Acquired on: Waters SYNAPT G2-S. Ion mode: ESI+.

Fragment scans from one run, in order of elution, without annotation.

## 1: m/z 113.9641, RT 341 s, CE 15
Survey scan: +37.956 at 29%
strong (>30%): 62.0894 63.0637 73.0182 76.9351 79.0465 84.0335 88.0707 88.1097 96.9520
medium (5-30%): 54.9512 80.9977

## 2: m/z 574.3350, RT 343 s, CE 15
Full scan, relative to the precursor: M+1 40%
strong (>30%): 366.1591 399.2326 450.7588 526.3196 533.5958 574.3387
medium (5-30%): 105.0692 107.0838 109.0673 111.0437 114.0532 173.0947 237.1598 261.1636 298.1505 315.2325 330.0583 341.2122 364.9386 392.8194 393.2525 394.7494 398.2293 416.1198 419.2292 435.9590 463.9849 475.6960 496.7500 510.1719 527.3171 528.3240 556.8404 558.2204 558.2421 559.1680

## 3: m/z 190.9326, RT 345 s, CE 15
strong (>30%): 70.9436 72.9353 97.9048 97.9666 100.9333 107.0467 132.9033 132.9547 133.9782 135.0413 168.9249

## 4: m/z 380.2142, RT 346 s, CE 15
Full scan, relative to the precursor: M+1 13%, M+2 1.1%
strong (>30%): 55.9347 136.9307 144.0128 150.9160 154.0477 154.0845 155.0499 180.0072 207.9490 219.0348 226.0616 239.8748 248.0281 267.1266 267.1343 268.1319 273.8596 280.7975 282.7995 290.0382 296.8029 334.2052 335.7739 340.7903 377.9164 380.2173
medium (5-30%): 127.9099 173.8719 204.8266 223.1839 249.8987 251.8445 267.3239 295.2010 336.0357 344.2143

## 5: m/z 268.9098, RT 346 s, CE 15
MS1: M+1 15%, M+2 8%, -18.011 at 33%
strong (>30%): 109.0205 129.1565 132.9009 134.9013 135.0047 137.0965 137.8882 140.9604 143.0802 148.9185 149.9042 150.9147 156.8854 159.0106 166.9305 167.9151 169.8605 171.8547 173.8748 182.9368 185.1143 191.9288 194.8678 198.8982 206.8820 208.8726 214.0105 227.1273 228.0901 240.1235 252.8530 260.8779
medium (5-30%): 158.8908 176.1514 181.0555 210.8829

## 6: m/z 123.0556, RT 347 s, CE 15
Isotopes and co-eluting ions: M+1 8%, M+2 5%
strong (>30%): 53.2896

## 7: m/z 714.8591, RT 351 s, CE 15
strong (>30%): 82.0713 123.1169 130.1077 171.1056 192.0754 231.1235 237.1979 240.1292 245.1317 258.1462 261.1507 266.1467 305.1344 309.6989 365.2107 410.1602 424.2959 431.2142 466.7418 485.0717 486.2158 494.1958 499.7553 525.3079 542.2851 560.4044 575.5121 577.7130 578.5956 597.7809 633.1800 634.7593 650.4069 675.3011 700.4360 712.8745

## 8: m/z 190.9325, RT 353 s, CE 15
strong (>30%): 55.9798 126.9634 134.8739 135.0464 145.0605 146.8870 149.0247 150.9040 168.9277
medium (5-30%): 77.9893 117.0588 131.8972 135.0428

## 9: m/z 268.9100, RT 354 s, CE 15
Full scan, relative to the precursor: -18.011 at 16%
strong (>30%): 95.9521 106.0662 115.0567 125.8701 132.9912 137.8710 142.9947 148.9200 153.9611 167.8730 171.8460 173.9335 185.9180 192.9099 193.8532 194.9082 201.9418 228.8168 252.0769 256.0779
medium (5-30%): 86.9520 186.8863

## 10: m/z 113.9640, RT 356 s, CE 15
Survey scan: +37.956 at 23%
strong (>30%): 61.0198 67.0986 106.0662
medium (5-30%): 62.0641 76.9648 80.8893 87.9499 88.1011 91.1204 106.9066

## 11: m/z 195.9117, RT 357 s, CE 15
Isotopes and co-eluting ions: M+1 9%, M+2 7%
strong (>30%): 70.9414 72.9378 105.9820 112.9582 115.9656 116.9786 132.1122 137.1093 138.9637 154.0593
medium (5-30%): 92.9668

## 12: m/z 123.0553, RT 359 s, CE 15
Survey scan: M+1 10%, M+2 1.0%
strong (>30%): 65.4328 82.0918 105.0486 123.0516

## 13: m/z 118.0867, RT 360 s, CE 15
strong (>30%): 62.1617

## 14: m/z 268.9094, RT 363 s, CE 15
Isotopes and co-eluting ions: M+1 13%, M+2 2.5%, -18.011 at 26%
strong (>30%): 107.0874 120.0571 128.9411 135.0016 141.8820 152.0714 152.1581 152.8407 154.0777 158.1085 159.1235 161.0197 168.2126 170.0913 177.8651 178.0792 183.1128 184.1142 187.9847 192.9065 195.0418 195.0682 195.1175 208.9006 213.9183 233.0659
medium (5-30%): 122.9774 132.9034

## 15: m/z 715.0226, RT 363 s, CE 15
strong (>30%): 183.1508 499.7050 523.2549 528.3087 575.5073 576.5157 617.3751 637.2836 691.2694
medium (5-30%): 67.0550 86.0986 95.0411 149.9809 169.0982 178.9341 184.0739 195.0998 238.2308 278.1861 311.1676 337.1884 413.1860 505.3553 514.1780 573.4846 574.3726 575.2299 576.2440 577.2495 581.3638 585.6193 603.7824 625.3708 626.2858 646.3529 649.8299

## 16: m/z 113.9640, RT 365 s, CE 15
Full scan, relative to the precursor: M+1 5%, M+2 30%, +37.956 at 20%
strong (>30%): 58.0056 60.9852 68.9647 74.0501 75.9721 87.0183 88.1186 89.0379 92.0167 94.0419 101.0533

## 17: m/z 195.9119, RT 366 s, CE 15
strong (>30%): 73.9394 113.9642 124.8944 138.9633 143.0884
medium (5-30%): 96.9592

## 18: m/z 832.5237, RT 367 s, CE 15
strong (>30%): 184.0735 341.3033 405.4166 575.5759 799.1756 814.5115 832.5295
medium (5-30%): 86.0958 120.0785 187.1676 234.1447 275.2001 296.0900 310.1282 320.1449 342.2509 342.3084 406.2101 448.2475 448.3510 541.1362 592.3129 658.5128 673.5034 674.1275 675.5041 691.4991 694.3124 698.2289 698.8522 704.3304 714.3473 720.5856 767.6068 768.9454 775.4108

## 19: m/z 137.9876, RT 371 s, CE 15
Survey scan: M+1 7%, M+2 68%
strong (>30%): 96.9623 98.9612 126.7092

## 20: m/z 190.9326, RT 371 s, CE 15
strong (>30%): 72.9358 82.0148 116.0490 127.8662 134.0616 149.9058 150.9142 152.0659 189.0722
medium (5-30%): 149.9884

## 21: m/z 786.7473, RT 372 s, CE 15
strong (>30%): 184.0731
medium (5-30%): 86.0963 185.0726 293.1504 294.2179 329.1947 389.9482 528.2006 571.2513 645.4763 647.4916 675.1902 730.7004
weak (<5%): 70.0633 125.0009 259.0972 261.0886 288.3595 338.1803 368.1982 429.2536 430.4867 568.8166 600.8336 648.5037 651.4299 651.6140 674.8616 719.5378 721.3900 739.3580 740.8970 742.3616 762.8575 774.4579 775.3152

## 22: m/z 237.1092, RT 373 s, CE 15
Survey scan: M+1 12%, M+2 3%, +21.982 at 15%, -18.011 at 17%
strong (>30%): 74.9014 132.9045 133.9118 150.9169 151.9199 195.9123
medium (5-30%): 70.0264 78.0445 82.9612 104.8520 108.0788 133.9612 136.8921 139.8896 149.9035 149.9090 152.1063 153.1552 153.8987 156.8243 161.1982 165.0717 167.9088 167.9174 167.9659 169.1407 169.2174 169.8859 179.0159 181.9137 188.9716 191.1000 193.9444 199.0853 200.8128 229.8987

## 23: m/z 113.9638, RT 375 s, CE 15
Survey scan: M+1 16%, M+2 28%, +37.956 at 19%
strong (>30%): 96.1031

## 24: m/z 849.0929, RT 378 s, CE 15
strong (>30%): 84.0450 84.0803 120.0805 136.0769 184.0739 186.1311 227.0773 259.1859 339.2245 473.2303 553.2823 555.2631 580.2603 594.5861 610.2791 702.3290 703.5977 715.3622 715.5009 736.8621 744.3961 757.1135 758.3664 766.0681 775.3161 783.8027 790.5412 791.1821 794.5415 804.1133 806.4209 807.7477 823.7418 836.9529 843.6227 846.2022

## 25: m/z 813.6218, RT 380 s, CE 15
strong (>30%): 184.0695 184.0739 673.5012 674.5074 781.7437 792.2614
medium (5-30%): 86.0962 110.0727 153.0690 196.0778 328.2005 341.2981 365.1876 387.2042 395.3147 439.3384 477.3548 496.7794 516.2870 556.2679 604.7369 611.9591 638.2800 639.5005 673.8232 677.8318 684.9815 699.3691 700.8121 729.3425 769.6749 771.4810 772.1074 772.4833 808.7064 810.1004

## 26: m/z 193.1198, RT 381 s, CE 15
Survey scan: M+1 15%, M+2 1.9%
strong (>30%): 50.9843 67.9504 69.0468 69.8863 69.9130 69.9563 70.0900 72.1003 72.9378 75.0213 75.9006 76.9604 78.0220 78.0732 78.9950 80.0857 91.0034 107.0513 115.0167 116.9965 135.1099 158.9624 162.9862 183.9888
medium (5-30%): 56.0571 61.8932 63.9439 69.9363 72.0335 97.0934 125.1560 127.0424 138.1465 138.8643 156.8627 173.0193

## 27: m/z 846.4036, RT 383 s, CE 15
strong (>30%): 121.0645 136.0763 184.0726 253.1693 351.2422 369.6927 620.8502 623.4960 665.7773 669.1201 670.3292 672.3253 695.3245 719.9962 740.5196 744.0360 760.3846 766.0590 792.3055 797.0639 814.4100 825.8823 840.1271
medium (5-30%): 70.0668 103.0533 196.0626 263.1399 533.1285 561.0463 667.3513 705.0143 725.3033 735.3577 739.2803 775.5714 830.5743

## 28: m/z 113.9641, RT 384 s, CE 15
strong (>30%): 105.3386

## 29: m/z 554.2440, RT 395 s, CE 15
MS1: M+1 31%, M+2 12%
strong (>30%): 518.2224 536.2320 554.2429
medium (5-30%): 488.2148 500.2119 519.2258 520.2263 537.2361
weak (<5%): 200.1688 201.9830 205.9788 381.2132 392.2253 408.2200 411.2459 434.1687 436.2498 445.1577 448.1747 484.1780 489.2176 490.2274 501.2106 501.2198 502.2089 519.2345 527.2291 538.2324 538.2452 545.2391

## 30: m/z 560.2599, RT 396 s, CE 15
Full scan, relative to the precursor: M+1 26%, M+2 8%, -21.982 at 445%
strong (>30%): 560.2599
medium (5-30%): 518.2216
weak (<5%): 516.1803 519.2227 520.2189 536.2303 542.2501

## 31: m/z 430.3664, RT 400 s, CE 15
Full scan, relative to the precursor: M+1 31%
strong (>30%): 430.3648
medium (5-30%): 95.0868 161.1315 169.1026 211.1458 337.2475 347.0368 412.3565
weak (<5%): 92.0568 105.0693 107.0854 109.1032 130.0021 135.1160 147.1158 153.0962 157.0993 173.1319 177.1315 185.1293 194.0844 199.1448 200.1510 201.1281 231.1759 236.2284 237.1624 248.2037 260.2032 262.2156 319.2426 323.7742 331.2853 333.9380 337.2602 406.4578

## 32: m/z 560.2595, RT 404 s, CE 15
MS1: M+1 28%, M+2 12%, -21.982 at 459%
strong (>30%): 560.2584
weak (<5%): 145.0909 184.0692 199.1489 216.1824 335.1637 347.0683 350.1740 364.1893 392.2655 398.2296 399.2347 401.2627 435.2404 457.6934 460.1812 462.7026 478.2547 493.1864 500.1613 501.1798 518.2204 519.2085 519.2180 531.2954 532.1777 534.2197 535.2141 543.2072 543.2269 550.1859 551.2150 552.2234 553.1970 553.2195 553.7074

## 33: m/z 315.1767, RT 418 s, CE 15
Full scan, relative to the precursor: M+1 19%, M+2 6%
strong (>30%): 85.0281 91.0550 93.0705 105.0689 107.0851 117.0701 119.0825 121.1016 128.8957 131.0857 143.0831 145.1012 147.1173 156.0918 161.1343 163.0327 163.1129 171.1164 185.1074 185.1334 187.1113 190.1346 193.0985 195.1178 197.1302 202.1289 212.0962 212.1997 223.1268 227.1183 239.1789 241.1990 247.1493 253.1972 293.0988 315.1793

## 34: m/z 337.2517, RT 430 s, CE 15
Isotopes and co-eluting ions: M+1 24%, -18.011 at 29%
strong (>30%): 209.1324 227.1431 337.2523
medium (5-30%): 91.0545 131.0856 142.0775 143.0818 143.0870 145.1018 153.0696 155.0856 157.1010 165.0697 167.0845 168.0930 169.1023 171.1169 179.0848 181.1004 183.1169 185.1322 193.1021 194.1055 195.1156 199.1450 210.1336 211.1503 213.1631 225.1653 228.1445 237.1633 251.1774 264.1814 293.2285 319.2424 320.2433

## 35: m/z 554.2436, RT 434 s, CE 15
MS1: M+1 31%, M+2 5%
strong (>30%): 500.2126 536.2316 554.2429
medium (5-30%): 501.2143 513.3135 518.2223 519.2246 537.2358
weak (<5%): 248.0272 411.2273 446.1589 446.1691 482.2012 502.2141 512.2968 512.3123 514.3277 516.1820 520.2138 520.2227 538.2392

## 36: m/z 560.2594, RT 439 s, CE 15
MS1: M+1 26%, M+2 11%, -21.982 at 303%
strong (>30%): 560.2596
weak (<5%): 500.2144 518.2192 518.2287 542.2468 543.2496 554.2404

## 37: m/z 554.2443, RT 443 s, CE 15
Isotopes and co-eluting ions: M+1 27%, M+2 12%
strong (>30%): 500.2109 536.2313 554.2430
medium (5-30%): 501.2152 502.2097 518.2245 537.2357
weak (<5%): 205.9776 246.0078 248.0274 313.2767 411.2220 411.2323 429.2386 431.2412 446.1715 482.1988 498.1884 502.1972 503.2184 519.2224 520.2209 520.2333 538.2272 538.2419

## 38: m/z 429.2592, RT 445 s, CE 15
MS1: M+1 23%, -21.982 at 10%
strong (>30%): 429.2594
medium (5-30%): 145.1024
weak (<5%): 105.0333 105.0669 107.0867 128.0666 129.0627 130.0753 131.0885 133.0743 140.0013 143.0876 152.1091 157.1001 159.1155 163.0094 173.1286 184.1327 185.1328 198.8449 239.1805 247.2097 262.2206 281.2199 288.1318 321.2570 329.2255 332.1708 340.2091 374.1915 391.1290 395.3264 410.3066 411.1365 411.2936 416.2076

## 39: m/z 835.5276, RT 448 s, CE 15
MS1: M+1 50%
strong (>30%): 184.0737 560.2562 560.2672 561.2646
medium (5-30%): 125.0014 185.0788 393.1703 462.1597 484.2573 502.2579 515.0972 520.1521 521.2510 554.2401 561.7036 562.2558 562.2717 563.2689 576.2203 576.2338 577.2229 577.2339 620.1847 622.3405 653.5461 659.5156 684.2996 778.5983 780.2314 791.8464 827.0827
weak (<5%): 254.1592 506.3486 576.2121 577.3719 673.1362

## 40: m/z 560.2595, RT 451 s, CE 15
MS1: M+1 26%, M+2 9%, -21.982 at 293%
strong (>30%): 560.2596
weak (<5%): 184.0732 519.2291 542.2493 554.2359
